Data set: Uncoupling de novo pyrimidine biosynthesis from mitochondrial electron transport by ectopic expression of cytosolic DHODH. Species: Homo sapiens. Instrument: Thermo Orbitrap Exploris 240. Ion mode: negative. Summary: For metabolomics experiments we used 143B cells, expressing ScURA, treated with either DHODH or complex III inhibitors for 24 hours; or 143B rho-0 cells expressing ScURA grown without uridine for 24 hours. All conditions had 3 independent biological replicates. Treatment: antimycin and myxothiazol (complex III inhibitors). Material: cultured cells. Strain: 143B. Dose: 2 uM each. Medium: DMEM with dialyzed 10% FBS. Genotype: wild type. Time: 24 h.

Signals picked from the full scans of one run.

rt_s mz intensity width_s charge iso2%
202 317.079 2.7e5 20 - -
204 347.145 3.0e5 31 - -
205 187.042 2.0e6 4 - -
205 221.012 1.0e6 5 - -
205 186.046 4.2e5 8 - -
205 60.990 7.4e5 5 - -
205 184.961 1.9e5 9 - -
205 100.986 1.4e5 7 - -
206 299.026 1.3e5 9 - -
207 325.184 2.3e5 14 - -
207 235.121 1.9e5 10 - -
208 301.042 2.1e5 6 - -
209 169.098 2.6e5 14 - -
209 201.088 2.5e5 12 - -
210 226.862 5.1e5 49 - -
211 293.176 2.8e5 34 - -
211 199.038 2.3e5 22 - -
212 224.165 1.9e5 8 - -
213 147.045 1.2e6 14 - -
214 165.075 2.2e6 14 1 -
214 61.000 5.2e5 6 - -
214 235.072 3.4e5 12 - -
214 351.132 3.1e5 9 - -
214 260.104 1.6e5 6 - -
214 241.217 1.3e5 17 - -
215 372.104 2.3e5 8 - -
215 249.049 1.5e5 10 - -
216 315.096 6.6e5 10 - -
216 466.120 1.8e5 8 - -
216 187.072 1.1e5 7 - -
217 339.199 1.8e5 11 - -
217 72.009 1.3e5 12 - -
218 131.071 1.7e5 36 - -
218 281.249 1.9e5 24 - -
218 311.169 1.3e5 9 - -
219 205.160 2.3e5 18 - -
220 257.240 2.3e5 48 - -
220 306.058 1.9e5 10 - -
220 115.004 1.3e5 9 - -
221 135.066 3.5e5 17 - -
222 91.040 3.2e5 20 - -
222 102.056 1.6e5 6 - -
222 143.108 1.6e5 10 - -
223 146.966 1.6e6 16 - -
223 63.993 1.7e5 7 - -
223 162.982 1.4e5 6 - -
224 217.083 1.9e6 10 - -
225 273.076 3.2e5 19 - -
225 515.061 1.8e5 14 - -
226 184.961 2.1e5 14 - -
227 213.013 1.1e6 31 - -
227 364.037 3.1e5 20 - -
227 84.009 2.2e5 15 - -
228 60.986 5.3e5 6 - -
228 280.079 2.5e5 11 - -
228 235.121 1.4e5 6 - -
231 297.243 1.9e5 16 - -
233 226.864 4.1e5 7 - -
235 581.108 3.5e5 7 - -
235 184.961 2.5e5 35 - -
235 129.032 2.0e5 7 - -
237 280.063 4.5e5 36 - -
237 60.980 2.6e5 28 - -
238 452.066 1.2e5 9 - -
239 128.032 3.3e5 11 - -
239 302.000 1.7e5 26 - -
240 129.039 2.2e6 20 - -
240 247.994 2.5e5 41 - -
240 255.237 1.7e5 6 - -
241 121.029 1.4e5 7 - -
242 431.087 2.2e5 16 - -
243 60.986 6.5e5 5 - -
243 446.058 2.2e5 17 - -
243 60.009 2.1e5 13 - -
244 339.122 1.2e6 46 - -
244 490.147 5.7e5 29 - -
245 129.032 2.6e5 26 - -
246 131.091 9.1e5 44 - -
247 235.121 2.0e5 21 - -
247 155.010 2.0e5 28 - -
247 238.128 1.9e5 55 - -
248 187.072 5.0e5 19 - -
248 218.086 3.6e5 31 - -
248 641.172 2.7e5 35 - -
248 325.184 2.1e5 39 - -
248 102.064 1.5e5 12 - -
248 237.134 1.2e5 6 - -
248 185.082 1.0e5 10 - -
249 227.960 9.9e5 5 - -
249 301.042 3.7e5 33 - -
249 366.166 2.1e5 13 - -
250 219.099 1.6e5 10 - -
250 86.025 9.8e4 7 - -
251 115.076 1.9e5 16 - -
252 128.032 3.6e5 15 - -
254 281.248 2.2e5 26 - -
254 185.155 1.4e5 11 - -
255 430.084 8.9e5 38 - -
255 340.126 2.2e5 18 - -
255 129.019 1.8e5 12 - -
255 297.244 1.3e5 11 - -
256 185.118 1.8e5 6 - -
256 199.000 1.7e5 19 - -
256 170.997 1.4e5 15 - -
256 176.056 1.3e5 10 - -
257 208.028 8.6e5 20 - -
257 295.034 3.0e5 24 - -
257 162.982 1.9e5 11 - -
257 150.017 4.2e5 56 - -
257 368.107 2.6e5 19 - -
258 171.139 4.4e5 80 - -
259 115.004 1.1e6 14 - -
259 257.078 1.0e6 29 - -
259 208.028 7.2e5 12 - -
259 205.160 1.7e5 11 - -
259 269.249 1.4e5 6 - -
260 61.000 5.2e5 11 - -
260 446.057 1.9e5 7 - -
262 311.169 1.7e5 9 - -
263 71.014 3.1e5 22 - -
263 124.991 2.2e5 7 - -
265 146.046 1.1e6 42 - -
265 283.259 1.8e5 7 - -
265 115.076 1.5e5 16 - -
266 452.066 1.6e5 16 - -
266 129.092 1.1e5 6 - -
267 60.986 7.5e5 11 - -
269 84.009 2.1e5 40 - -
270 317.079 2.7e5 22 - -
270 190.010 2.5e5 51 - -
270 124.991 1.9e5 7 - -
270 80.965 4.0e5 59 - -
271 257.240 2.6e5 65 - -
271 131.071 1.5e5 11 - -
272 227.960 9.0e5 5 - -
272 208.028 4.8e5 6 - -
272 256.094 2.8e5 21 - -
272 299.068 1.7e5 10 - -
273 143.071 1.4e5 25 - -
274 166.994 1.5e5 9 - -
274 170.997 1.3e5 5 - -
275 242.003 7.8e5 24 - -
275 199.134 1.7e5 6 - -
276 226.862 4.8e5 58 - -
276 308.050 4.8e5 16 - -
276 241.217 2.3e5 37 - -
276 100.986 1.6e5 19 - -
276 167.035 1.5e5 19 - -
276 311.169 1.3e5 4 - -
278 150.039 1.1e5 6 - -
279 148.044 1.8e6 8 - -
279 98.967 1.5e5 9 - -
283 235.121 2.9e5 24 - -
283 149.047 1.9e5 17 - -
283 60.968 1.7e5 22 - -
283 205.160 1.2e5 8 - -
284 346.068 1.6e5 10 - -
285 98.025 4.9e5 14 - -
285 188.036 2.0e5 20 - -
285 199.000 1.6e5 25 - -
287 359.021 1.6e5 7 - -
287 281.160 1.4e5 11 - -
288 328.058 2.5e5 20 - -
289 150.040 1.4e5 13 - -
289 166.994 1.4e5 11 - -
289 325.184 1.3e5 6 - -
289 131.071 9.4e4 6 - -
290 185.118 1.5e5 12 - -
291 94.981 1.0e6 55 - -
291 256.951 5.8e5 14 - -
291 353.013 1.8e5 15 - -
291 369.116 1.3e5 13 - -
292 114.020 3.2e5 18 - -
293 158.022 2.6e5 14 - -
293 269.248 1.5e5 9 - -
294 338.043 4.4e5 19 - -
294 517.054 3.8e5 17 - -
294 219.000 2.3e5 20 - -
296 60.999 5.8e5 5 - -
296 61.008 1.3e5 8 - -
297 368.113 6.9e5 47 - -
297 60.986 5.9e5 6 - -
297 237.134 1.3e5 6 - -
297 315.052 1.9e5 31 - -
297 697.069 1.7e5 9 - -
298 297.243 2.2e5 22 - -
299 101.061 1.5e6 80 - -
299 226.863 4.3e5 31 - -
299 165.041 2.1e5 55 - -
299 359.021 1.7e5 9 - -
301 429.154 4.4e5 16 - -
302 60.999 5.3e5 4 - -
302 407.172 2.7e5 11 - -
302 405.079 2.4e5 22 - -
302 316.056 1.7e5 29 - -
303 100.986 1.5e5 18 - -
304 383.096 7.4e5 20 - -
304 61.002 2.3e5 4 - -
305 414.170 5.1e5 12 - -
305 128.997 2.9e5 17 - -
305 430.157 1.4e5 11 - -
306 563.112 2.7e5 20 - -
306 169.098 1.6e5 9 - -
307 225.064 7.4e5 22 - -
307 184.961 2.6e5 21 - -
307 199.000 2.1e5 23 - -
307 185.155 1.4e5 8 - -
308 131.071 1.2e5 6 - -
308 129.019 1.1e5 4 - -
309 378.115 7.9e5 21 - -
309 235.121 1.7e5 14 - -
310 256.094 1.6e5 16 - -
310 185.082 1.6e5 7 - -
311 60.009 2.5e5 93 - -
311 96.009 1.3e5 9 - -
312 255.237 1.9e5 6 - -
312 330.991 1.8e5 31 - -
312 315.064 1.3e5 5 - -
313 102.056 1.2e5 9 - -
313 353.013 1.1e5 7 - -
314 61.000 5.9e5 8 - -
314 548.127 1.6e5 7 - -
315 60.986 6.7e5 7 - -
315 359.021 2.2e5 18 - -
316 171.103 2.7e5 10 - -
317 226.863 4.7e5 19 - -
317 89.043 2.6e5 47 - -
317 255.002 1.8e5 14 - -
318 297.243 2.5e5 40 - -
318 199.134 1.1e5 6 - -
319 60.982 1.5e5 7 - -
320 100.986 1.8e5 7 - -
321 285.271 9.3e4 7 - -
322 346.068 1.5e5 14 - -
323 219.000 4.7e5 15 - -
323 115.004 4.2e5 14 - -
323 129.019 1.2e5 9 - -
324 179.007 8.8e5 53 - -
325 199.000 1.4e5 8 - -
326 171.103 2.6e5 56 - -
326 185.118 2.0e5 36 - -
329 60.996 7.6e5 6 - -
329 226.863 4.6e5 17 - -
329 281.249 2.5e5 20 - -
329 286.054 2.4e5 14 - -
329 283.259 1.8e5 9 - -
329 237.134 1.7e5 14 - -
330 60.999 5.2e5 11 - -
330 158.023 1.9e5 13 - -
331 178.903 2.0e5 20 - -
331 61.006 1.5e5 13 - -
332 170.997 1.5e5 6 - -
332 166.994 1.4e5 12 - -
333 573.115 3.5e5 15 - -
333 98.967 1.5e5 11 - -
333 325.184 1.2e5 12 - -
334 242.003 9.0e5 11 - -
336 330.991 1.7e5 38 - -
336 95.980 1.0e5 10 - -
337 124.122 1.1e6 19 - -
337 135.030 8.3e5 17 - -
337 115.076 1.7e5 42 - -
337 171.066 5.2e5 24 - -
337 131.071 1.5e5 9 - -
337 199.134 1.2e5 7 - -
338 76.970 2.0e5 19 - -
338 100.986 1.7e5 21 - -
340 238.128 1.7e5 19 - -
340 269.249 1.4e5 14 - -
340 161.045 1.1e5 7 - -
341 167.058 2.3e5 22 - -
342 283.078 2.7e5 23 - -
342 60.975 1.3e5 6 - -
343 206.047 2.7e5 11 - -
343 146.966 2.1e5 19 - -
344 60.986 7.7e5 8 - -
344 71.014 1.6e5 8 - -
344 157.087 1.5e5 14 - -
344 80.012 1.4e5 6 - -
344 221.154 1.3e5 6 - -
345 239.140 3.6e5 32 - -
345 142.917 2.3e5 16 - -
345 102.064 1.3e5 12 - -
346 61.005 2.0e5 23 - -
346 169.098 1.7e5 15 - -
347 94.981 1.4e6 76 - -
348 114.056 2.0e6 10 - -
349 235.121 2.0e5 9 - -
350 102.056 1.8e5 29 - -
350 165.041 1.7e5 14 - -
350 60.969 1.5e5 10 - -
351 60.987 6.9e5 6 - -
351 61.000 5.3e5 20 - -
351 140.919 2.1e5 26 - -
351 114.020 1.7e5 29 - -
352 96.970 2.1e6 5 - -
353 61.000 3.4e5 10 - -
353 205.160 1.9e5 20 - -
354 254.882 1.8e5 13 - -
355 302.007 1.7e5 20 - -
355 136.892 1.6e5 9 - -
356 281.078 2.1e6 13 1 -
356 180.067 9.7e5 6 - -
356 187.038 3.5e5 9 - -
356 258.056 3.1e5 23 - -
356 300.009 2.2e5 14 - -
356 304.016 2.2e5 8 - -
356 60.009 2.1e5 30 - -
356 189.035 1.5e5 12 - -
357 241.217 1.7e5 48 - -
357 199.000 1.4e5 26 - -
358 98.967 2.1e6 6 - -
358 170.997 2.1e5 32 - -
358 131.071 1.8e5 9 - -
359 206.067 3.2e5 15 - -
359 329.152 2.1e5 8 - -
359 161.045 1.2e5 5 - -
360 202.072 1.4e5 25 - -
360 180.827 1.3e5 18 - -
360 96.971 1.2e5 6 - -
361 226.863 4.2e5 55 - -
361 166.994 1.4e5 11 - -
362 184.823 1.8e5 10 - -
362 144.030 1.4e5 9 - -
362 293.114 1.2e5 10 - -
362 128.035 7.1e5 27 - -
362 113.036 7.0e5 20 - -
362 192.034 5.5e5 19 - -
362 196.065 4.1e5 12 - -
363 80.917 2.0e6 20 - -
363 182.825 2.9e5 9 - -
363 214.047 2.3e5 13 - -
363 238.128 2.2e5 29 - -
363 71.014 1.5e5 12 - -
364 60.987 4.8e5 8 - -
364 273.101 2.3e5 25 - -
364 318.061 1.3e5 7 - -
364 242.078 1.2e5 7 - -
364 185.155 1.1e5 11 - -
365 215.033 2.1e6 4 - -
365 78.919 1.9e6 29 - -
365 256.059 7.4e5 28 - -
365 328.168 7.1e5 16 1 34
365 312.908 3.4e5 11 - -
365 295.984 3.0e5 12 - -
365 286.912 2.8e5 15 - -
365 232.094 2.5e5 9 - -
365 138.875 2.4e5 20 - -
365 314.905 2.1e5 11 - -
365 332.916 1.9e5 5 - -
365 140.872 1.5e5 11 - -
365 353.942 1.5e5 24 - -
366 237.124 1.7e6 27 - -
366 188.093 5.6e5 14 - -
366 60.986 4.5e5 7 - -
366 136.877 3.7e5 8 - -
366 290.007 3.1e5 20 - -
366 202.083 2.2e5 18 - -
366 355.939 1.5e5 4 - -
366 290.088 1.4e5 9 - -
366 187.061 1.1e5 17 - -
367 297.981 2.6e5 13 - -
367 377.085 2.2e5 23 - -
368 293.176 3.3e5 23 - -
368 175.072 2.1e5 33 - -
368 257.240 1.9e5 5 - -
368 178.054 1.8e5 23 - -
369 306.076 4.5e5 20 - -
369 174.947 3.2e5 18 - -
369 330.919 2.9e5 18 - -
369 441.080 2.8e5 15 - -
369 252.941 1.7e5 13 - -
369 363.971 1.7e5 17 - -
369 509.068 1.2e5 13 - -
369 276.931 1.2e5 8 - -
369 507.071 1.1e5 12 - -
369 121.030 1.0e5 6 - -
370 217.030 2.1e6 4 - -
370 238.025 8.4e5 20 1 33
370 218.040 4.7e5 6 - -
370 449.112 4.0e5 20 - -
370 383.122 3.8e5 17 - -
370 451.109 2.2e5 14 - -
370 187.109 1.8e5 18 - -
371 94.925 1.3e6 31 - -
371 132.946 5.0e5 27 - -
371 169.098 5.0e5 23 - -
371 164.039 4.0e5 19 - -
371 134.943 2.8e5 16 - -
371 292.005 2.4e5 16 - -
371 306.013 2.1e5 19 - -
371 246.109 2.1e5 32 - -
371 144.866 1.8e5 31 - -
371 253.999 1.6e5 22 - -
371 311.169 1.5e5 21 - -
371 165.041 1.4e5 20 - -
371 172.958 1.2e5 25 - -
371 228.099 1.1e5 6 - -
372 319.006 1.5e5 12 - -
372 198.954 1.5e5 12 - -
